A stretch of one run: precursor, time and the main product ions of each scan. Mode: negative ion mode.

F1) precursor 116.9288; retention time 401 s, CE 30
strong (>30%): 116.9288
weak (<5%): 99.9261

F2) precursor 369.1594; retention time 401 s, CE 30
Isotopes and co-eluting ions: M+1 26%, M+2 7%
strong (>30%): 323.3323
medium (5-30%): 63.9248 168.9892 260.7119 323.1556

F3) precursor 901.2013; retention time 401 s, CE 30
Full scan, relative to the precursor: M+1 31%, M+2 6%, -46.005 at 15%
strong (>30%): 114.9345 116.9284 475.0733 495.0818 515.0912 535.0973 555.1031 575.1060 595.1149 615.1232 635.1270 655.1380 675.1387 695.1519
medium (5-30%): 112.9858 455.0707

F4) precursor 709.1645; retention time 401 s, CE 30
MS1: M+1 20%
strong (>30%): 241.2177 242.2212 255.2330 256.2371 274.8807 383.0695 388.9677 403.0746 423.0814 443.0876 463.0952 523.1146 541.2532 583.2999
medium (5-30%): 78.9591 112.9861 116.9294 152.9961 171.0077 275.8823 276.8782 279.2330 299.2598 343.0564 363.0634 389.9705 390.9664 406.9803 408.9793 483.1051 503.1149 512.1677 543.1224 577.3577 651.3417 655.3378

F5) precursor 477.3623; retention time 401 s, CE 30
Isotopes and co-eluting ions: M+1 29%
strong (>30%): 477.3682
medium (5-30%): 96.9602
weak (<5%): 53.0347 53.0415 66.0001 80.9992 169.1116 341.0782

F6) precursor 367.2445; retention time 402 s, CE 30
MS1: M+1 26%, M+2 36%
strong (>30%): 349.1693
medium (5-30%): 289.1357 299.2601 309.1043 350.1710

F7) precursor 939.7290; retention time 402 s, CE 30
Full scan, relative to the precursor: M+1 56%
strong (>30%): 116.9290 134.8943 136.2657

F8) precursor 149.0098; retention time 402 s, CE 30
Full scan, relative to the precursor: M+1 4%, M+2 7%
strong (>30%): 149.0099
weak (<5%): 41.9986 74.9913 106.0047

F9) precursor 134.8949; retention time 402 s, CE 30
strong (>30%): 134.8950
weak (<5%): 134.8684 134.9160 134.9221 134.9396

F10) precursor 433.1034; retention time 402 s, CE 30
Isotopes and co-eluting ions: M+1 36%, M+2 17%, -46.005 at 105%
strong (>30%): 91.0224 99.1378 178.9123 179.9122 414.1846

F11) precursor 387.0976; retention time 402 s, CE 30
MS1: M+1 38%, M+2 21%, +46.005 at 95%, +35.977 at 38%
strong (>30%): 86.8715 143.0310 164.8613 302.8049

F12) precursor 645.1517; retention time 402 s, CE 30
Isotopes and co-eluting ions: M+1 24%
strong (>30%): 512.1699 627.5215
medium (5-30%): 152.9964 255.2332 379.0755 399.0808 419.0900 479.1078 511.1689 513.1671
weak (<5%): 78.9596 96.9608 116.9291 241.2190 339.0658 359.0732 391.2378 439.1001 459.1063 466.2803

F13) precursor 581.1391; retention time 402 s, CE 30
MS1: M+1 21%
strong (>30%): 149.1209 535.1407 538.0305 569.4691

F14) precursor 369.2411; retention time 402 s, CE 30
strong (>30%): 323.3320
medium (5-30%): 102.8542 168.9897 284.2114 298.0883 323.1568

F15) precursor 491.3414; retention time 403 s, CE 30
strong (>30%): 433.2637
medium (5-30%): 434.2665

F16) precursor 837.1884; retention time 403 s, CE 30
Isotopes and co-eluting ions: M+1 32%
strong (>30%): 116.9288 152.9965 241.0122 255.2339 259.0233 269.2482 281.2490 283.2637 284.2681 431.0683 451.0741 471.0810 491.0887 511.0948 531.1019 551.1078 571.1136 591.1200 611.1282 631.1347 785.6538 786.6601
medium (5-30%): 168.0435 256.2371 279.2340 282.2533 285.2704 411.0599 651.1480 721.2495 722.2463 723.2427 747.4540 787.6613 818.3152 819.3207

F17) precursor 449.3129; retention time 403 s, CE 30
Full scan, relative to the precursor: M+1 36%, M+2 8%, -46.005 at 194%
strong (>30%): 57.0640 168.9734 271.0342 308.2011 345.1312 383.3250

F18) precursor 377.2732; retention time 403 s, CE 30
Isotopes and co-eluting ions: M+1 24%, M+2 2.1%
strong (>30%): 53.1839 165.4648 315.4937 360.4079

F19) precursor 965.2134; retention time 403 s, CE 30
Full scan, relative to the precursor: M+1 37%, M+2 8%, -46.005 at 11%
strong (>30%): 116.9291 519.0829 539.0919 559.0953 579.1035 599.1069 619.1133 639.1243 659.1348 679.1351 699.1387 719.1483 739.1508
medium (5-30%): 130.9742 247.0199 279.2322 479.0703 499.0753 619.2305 620.1211 832.9749

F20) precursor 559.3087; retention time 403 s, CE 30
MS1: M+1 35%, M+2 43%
strong (>30%): 175.0412 391.2350
medium (5-30%): 125.1322

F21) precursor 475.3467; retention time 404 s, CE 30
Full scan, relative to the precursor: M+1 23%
strong (>30%): 475.3472
weak (<5%): 96.9600 275.7506 431.1966

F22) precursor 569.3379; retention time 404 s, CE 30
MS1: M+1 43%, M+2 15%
strong (>30%): 391.2345
medium (5-30%): 392.2368 523.3314
weak (<5%): 505.3225

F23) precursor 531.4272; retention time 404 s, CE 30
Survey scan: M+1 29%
strong (>30%): 244.8318 259.8189 260.8258 513.1694
medium (5-30%): 60.9652 115.9839 224.0661 388.7986 395.1243

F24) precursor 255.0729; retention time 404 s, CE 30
strong (>30%): 82.0607 98.0596

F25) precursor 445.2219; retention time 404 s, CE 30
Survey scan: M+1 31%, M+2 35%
strong (>30%): 224.2402 331.2695 360.1539 361.1536 391.2373 409.2465 428.2201 429.2188
medium (5-30%): 128.8977 142.0817 151.9412 179.0715 284.7285 359.1546 400.2574

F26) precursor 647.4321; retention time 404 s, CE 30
strong (>30%): 255.2333 647.4317
medium (5-30%): 78.9592 152.9961 346.9213 388.9683 389.9672 391.2267 461.0059 469.2119 529.3938 583.3017 604.4251 628.5228 629.5208
weak (<5%): 71.9379 175.0406 241.2167 256.2367 269.2488 347.9189 409.2347 470.2127 503.0543 530.3988 555.4124 573.4193 586.4122

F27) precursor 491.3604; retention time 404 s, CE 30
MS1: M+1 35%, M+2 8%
strong (>30%): 433.2640
medium (5-30%): 434.2664
weak (<5%): 96.9605

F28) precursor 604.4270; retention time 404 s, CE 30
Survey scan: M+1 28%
strong (>30%): 604.4263
weak (<5%): 96.9601 258.2283 469.2106 479.8699

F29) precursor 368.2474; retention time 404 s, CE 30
strong (>30%): 168.9903 323.3337

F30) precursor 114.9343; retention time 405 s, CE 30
strong (>30%): 114.9343
weak (<5%): 54.9598 55.9809 97.9317

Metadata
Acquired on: Thermo Orbitrap Exploris 120
Preparation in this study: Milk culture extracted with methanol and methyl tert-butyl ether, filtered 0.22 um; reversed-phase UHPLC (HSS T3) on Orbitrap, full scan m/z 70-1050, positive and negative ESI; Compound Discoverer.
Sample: treatment: psychrophilic isolate inoculated, 6.5 C for 10 days; group: psychrophile; material: sterilized milk culture; method: negative ion mode; strain: isolate D73
Title: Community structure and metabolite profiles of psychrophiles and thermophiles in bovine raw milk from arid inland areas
